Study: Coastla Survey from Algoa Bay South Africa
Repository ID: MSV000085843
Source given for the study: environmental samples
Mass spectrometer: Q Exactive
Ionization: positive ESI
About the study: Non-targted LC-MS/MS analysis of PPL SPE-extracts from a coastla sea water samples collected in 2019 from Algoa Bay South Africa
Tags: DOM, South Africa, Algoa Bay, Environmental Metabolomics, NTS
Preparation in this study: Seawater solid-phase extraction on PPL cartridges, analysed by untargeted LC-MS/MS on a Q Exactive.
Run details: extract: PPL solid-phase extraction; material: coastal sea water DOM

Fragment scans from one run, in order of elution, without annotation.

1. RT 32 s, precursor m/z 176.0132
# peak_mz, height
125.0026, 9999
106.9922, 7485
158.0027, 3466
97.0080, 3264
78.9976, 1182
176.0133, 1063
130.0170, 346
148.0182, 300
130.0079, 288

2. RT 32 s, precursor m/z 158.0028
# peak_mz, height
106.9921, 9999
125.0025, 8964
97.0079, 5185
78.9975, 2423
111.9684, 1202
158.0025, 318
129.9787, 206

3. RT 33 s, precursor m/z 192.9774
# peak_mz, height
192.9773, 9999
129.0205, 2873
128.0194, 1069
164.9825, 515
107.9602, 458
101.0255, 403
111.0098, 327
147.0313, 312
100.0247, 253
148.9877, 226
110.0090, 158
106.0042, 155
182.9930, 125
174.9651, 125
154.9980, 124
151.9497, 115
146.0299, 106
105.0037, 101
87.9938, 99
178.9795, 90
151.9375, 84
83.0148, 80

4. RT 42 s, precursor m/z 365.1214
# peak_mz, height
127.0728, 9999
80.9484, 2464
82.9455, 1422
164.9188, 892
126.8954, 841
306.8516, 772
124.8974, 636
164.9308, 332
203.0525, 326
156.9544, 288
96.9223, 279

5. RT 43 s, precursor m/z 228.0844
# peak_mz, height
163.9378, 9999
181.9484, 8251
228.0842, 7240
204.9669, 2656
187.0578, 2510
186.9538, 1727
104.9011, 1593
210.0659, 1211
80.9474, 1055
130.0081, 843
82.9445, 784
145.9272, 736
148.0184, 661
176.9728, 541
210.1610, 466
195.8881, 327
177.0333, 318
200.0821, 276
210.1128, 202

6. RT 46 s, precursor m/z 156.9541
# peak_mz, height
127.0728, 9999
139.0727, 5126
156.9542, 921
80.9484, 575
85.0515, 571
102.0223, 529
111.0556, 354
98.0968, 328
97.0765, 300
125.0713, 260
112.1124, 254
97.0288, 233
139.0502, 221
129.1386, 201

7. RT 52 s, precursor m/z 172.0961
# peak_mz, height
140.0756, 9999
139.0728, 3371
128.0764, 948
127.0729, 840
128.0695, 492
114.0916, 413
98.0547, 345
97.0513, 305
121.0078, 266
139.0183, 260

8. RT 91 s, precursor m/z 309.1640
# peak_mz, height
139.0727, 9999
151.0727, 5605
127.0728, 2086
183.0989, 1608
171.0989, 1261
153.0884, 320
277.1389, 206

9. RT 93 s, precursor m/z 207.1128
# peak_mz, height
207.1115, 9999
189.1023, 1941
81.0342, 521
146.0602, 451
125.0237, 378
189.0667, 349
163.0863, 293
163.1228, 293
145.0758, 293
157.0688, 284
179.0815, 281
179.1183, 268
85.0290, 267
148.0759, 247
161.0960, 245
118.0865, 233
122.0716, 221
97.0288, 212
176.0704, 209
120.0809, 199
190.0847, 196
165.1026, 195

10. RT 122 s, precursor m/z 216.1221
# peak_mz, height
139.0728, 9999
140.0755, 9872
152.0757, 3320
151.0727, 1656
154.0914, 1065
172.1032, 576
153.0883, 539
97.0513, 532
98.0545, 314
171.0989, 258
184.1025, 245

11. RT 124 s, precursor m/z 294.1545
# peak_mz, height
294.1534, 9999
160.0969, 8734
234.1338, 3698
102.0918, 2915
100.0762, 2878
232.1177, 2496
116.0709, 2329
117.0549, 2093
276.1457, 1227
128.0707, 1069
204.1231, 908
172.0971, 674
142.0862, 595
86.0607, 564
84.0814, 544
146.0812, 482
82.0658, 477
111.0445, 477
83.0497, 439
262.1229, 439
157.0499, 438
101.0600, 413

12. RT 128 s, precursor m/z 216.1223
# peak_mz, height
139.0727, 9999
140.0777, 9867
152.0758, 3142
140.0679, 1842
151.0727, 1712
154.0915, 1127
153.0886, 621
172.1028, 563
97.0513, 519
156.1018, 413
142.1226, 347
198.1492, 338
98.0546, 322
142.0863, 274
171.0987, 246
124.0758, 245
184.0996, 239
128.0704, 229
198.1312, 207

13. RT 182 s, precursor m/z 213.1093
# peak_mz, height
151.0726, 9999
137.1325, 3005
196.1695, 2106
153.0883, 618
163.0726, 498
165.0883, 453
81.0704, 447
95.0859, 373
135.1169, 337
183.0989, 273
84.0562, 212
213.1084, 204

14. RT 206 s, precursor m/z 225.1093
# peak_mz, height
163.0726, 9999
165.0884, 1323
195.0989, 261

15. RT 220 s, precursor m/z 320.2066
# peak_mz, height
320.2109, 9999
114.0917, 3381
248.1857, 3347
96.0813, 984
132.1021, 710
302.1464, 531
172.1333, 510
131.0704, 483
151.0739, 264
267.1229, 245
288.1344, 241
100.0762, 240
101.0602, 235
190.1440, 227
139.0738, 220
85.0654, 218
302.1756, 201
111.0444, 199
84.0814, 198
103.0759, 198
285.1321, 192
274.1456, 189

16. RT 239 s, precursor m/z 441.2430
# peak_mz, height
153.0883, 9999
165.0883, 8905
195.0989, 7509
183.0989, 5248
345.1643, 3938
181.0833, 1857
151.0727, 1460
139.0727, 874
227.1249, 850
177.0884, 794
215.1250, 655
409.2173, 646
239.1249, 476
163.0728, 467
193.0833, 451
141.0883, 417
225.1092, 395
207.0990, 369
213.1093, 357
333.1645, 268
377.1911, 258
241.1403, 241

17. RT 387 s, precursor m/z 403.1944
# peak_mz, height
403.1923, 9999
331.2088, 4074
345.1884, 2228
385.1758, 307
135.0806, 300
331.1735, 271
139.0735, 182
371.1588, 174
287.1477, 153
151.0748, 149
107.0859, 140
95.0862, 139
109.0651, 136
325.1429, 134
161.0962, 132
93.0703, 130
95.0496, 129
173.0962, 128
357.1683, 127
343.1543, 126
133.1013, 122
123.0807, 114

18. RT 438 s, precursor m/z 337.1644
# peak_mz, height
277.1518, 9999
305.1453, 9867
259.1337, 8285
319.1544, 7509
235.1325, 6967
217.1221, 6664
337.1614, 6044
245.1166, 6025
231.1379, 5727
287.1285, 5361
199.1118, 4975
291.1600, 4882
151.0753, 4860
145.1011, 4812
319.1911, 4677
171.1166, 4658
175.1119, 4443
161.0960, 4428
213.1275, 4399
203.1066, 4343
241.1222, 4340
189.1273, 4338

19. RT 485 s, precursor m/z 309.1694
# peak_mz, height
231.1379, 9999
277.1443, 8808
249.1487, 6083
217.1223, 5888
309.1736, 5341
259.1331, 5248
291.1588, 4956
189.1274, 4658
171.1168, 4504
213.1274, 3847
175.1116, 3547
133.1013, 3462
161.0960, 3440
203.1067, 3432
203.1431, 3398
185.1325, 3322
119.0857, 3286
235.1322, 3103
263.1644, 3081
157.1012, 3042
147.1168, 2961
189.0909, 2912

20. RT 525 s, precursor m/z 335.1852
# peak_mz, height
335.1830, 9999
257.1537, 7651
303.1592, 6699
317.1742, 5849
275.1645, 5707
285.1488, 4978
289.1799, 4377
243.1386, 4316
215.1430, 4018
215.1069, 3838
107.0859, 3652
271.1695, 3571
229.1585, 3554
275.1289, 3459
187.1117, 3310
159.1168, 3222
173.0959, 3215
201.1275, 3200
121.1015, 3117
133.1014, 3115
261.1489, 3054
197.1326, 2993

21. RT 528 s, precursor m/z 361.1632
# peak_mz, height
361.1622, 9999
83.0498, 1230
283.1693, 953
343.1902, 912
329.1754, 864
301.1801, 799
283.1331, 784
311.1644, 746
301.1436, 740
241.1224, 663
107.0859, 640
269.1541, 616
255.1386, 612
145.1011, 569
95.0860, 567
227.1070, 530
171.1166, 519
213.1277, 475
119.0858, 473
343.1538, 471
311.1276, 470
93.0704, 462

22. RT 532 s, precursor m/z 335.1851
# peak_mz, height
335.1829, 9999
257.1538, 8993
303.1591, 8681
275.1645, 7245
317.1746, 7094
243.1386, 6381
285.1487, 5209
289.1797, 4897
215.1428, 4860
229.1584, 4548
229.1225, 4140
95.0860, 4106
201.1274, 4082
215.1070, 4060
107.0859, 4021
119.0857, 4016
275.1282, 3857
159.1169, 3779
197.1325, 3740
173.0959, 3693
187.1118, 3667
317.2116, 3640

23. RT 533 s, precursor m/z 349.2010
# peak_mz, height
349.1989, 9999
271.1693, 8056
331.1899, 7963
289.1435, 6967
317.1746, 6806
299.1640, 5292
257.1534, 5165
229.1227, 5112
271.1332, 4853
317.1383, 4604
289.1795, 4587
285.1848, 4492
107.0858, 4375
119.0858, 4287
145.1011, 4274
243.1384, 4016
133.1012, 3994
257.1177, 3979
187.1118, 3884
313.1797, 3823
215.1064, 3820
201.1273, 3696

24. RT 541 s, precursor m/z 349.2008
# peak_mz, height
349.1986, 9999
271.1694, 9096
331.1898, 8676
317.1750, 7172
289.1439, 6147
299.1641, 6118
229.1228, 5493
289.1796, 5478
119.0857, 5190
107.0859, 5156
317.1394, 5107
95.0861, 5039
285.1850, 5024
243.1378, 4909
257.1537, 4792
159.1167, 4602
303.1953, 4477
271.1335, 4274
145.1012, 4270
121.1013, 4233
133.1011, 3933
257.1175, 3933

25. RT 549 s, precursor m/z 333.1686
# peak_mz, height
333.1678, 9999
273.1491, 2285
301.1439, 2152
315.1959, 2127
255.1385, 1743
315.1588, 1579
213.1275, 1466
241.1230, 1446
273.1849, 1267
95.0860, 1221
119.0857, 1192
107.0859, 1162
287.1647, 1133
283.1333, 1086
297.1854, 1045
287.2008, 1044
171.1166, 1026
145.1012, 1020
227.1429, 1014
81.0705, 992
301.1804, 990
255.1749, 980

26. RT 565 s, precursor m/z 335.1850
# peak_mz, height
335.1813, 9999
275.1642, 8212
303.1587, 7841
243.1396, 6630
257.1542, 5698
117.0549, 5449
215.1429, 4768
285.1485, 4397
107.0859, 4116
201.1274, 3999
95.0860, 3767
197.1325, 3755
229.1228, 3628
317.1739, 3623
109.1015, 3579
183.1167, 3361
187.1117, 3352
225.1275, 3342
119.0858, 3320
145.1013, 3281
173.1325, 3264
173.0961, 3217

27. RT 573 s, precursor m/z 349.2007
# peak_mz, height
317.1745, 9999
349.1975, 7494
289.1799, 6699
271.1696, 6679
257.1554, 5590
117.0549, 4936
95.0861, 4685
331.1897, 4265
299.1641, 4262
107.0859, 4108
243.1385, 3781
119.0858, 3520
197.1327, 3449
133.1012, 3366
239.1433, 3261
211.1483, 3257
121.1014, 3225
229.1228, 3154
215.1429, 3095
81.0705, 3056
285.1488, 3015
145.1012, 2971

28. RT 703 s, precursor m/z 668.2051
# peak_mz, height
608.1841, 9999
494.1526, 4004
521.1365, 1614
668.2001, 1118
95.0861, 344
492.0990, 307
506.1141, 306
87.0811, 292
107.0859, 252
133.1016, 250
522.1468, 244
173.1180, 243
520.1344, 243
93.0705, 236
109.1016, 222
121.1013, 217

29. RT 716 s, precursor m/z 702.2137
# peak_mz, height
355.0699, 9999
359.0284, 6991
91.0579, 6762
299.0616, 6659
285.0096, 6376
223.0637, 4355
225.0429, 3591
429.0887, 2881
371.1011, 2519
167.0555, 2412
268.9784, 1741
149.0448, 1411
114.0737, 1283
373.0802, 1180
303.0204, 1019
281.0512, 1009
227.0221, 803
297.0831, 752
341.0184, 751
342.9973, 749
445.1196, 598
283.0300, 511

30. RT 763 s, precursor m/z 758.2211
# peak_mz, height
299.0615, 9999
359.0282, 3737
167.0553, 3051
91.0579, 2917
239.0948, 2274
149.0449, 2091
225.0427, 1765
281.0506, 1466
344.9762, 1423
355.0697, 1293
415.0362, 1256
429.0882, 1020
221.0842, 968
285.0098, 903
313.2732, 892
283.0304, 546
503.1082, 519
114.0734, 463
259.1538, 462
497.3852, 450
342.9955, 413
227.0218, 410

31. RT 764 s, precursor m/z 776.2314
# peak_mz, height
355.0699, 9999
299.0617, 7724
91.0579, 5600
359.0283, 5454
285.0095, 5063
223.0635, 3352
167.0555, 2143
371.1005, 2140
429.0883, 2112
225.0429, 2054
268.9785, 1616
149.0451, 1515
281.0512, 1335
373.0795, 1190
227.0218, 870
303.0194, 845
114.0735, 807
445.1214, 617
297.0833, 599
283.0300, 560
342.9972, 540
341.0184, 521
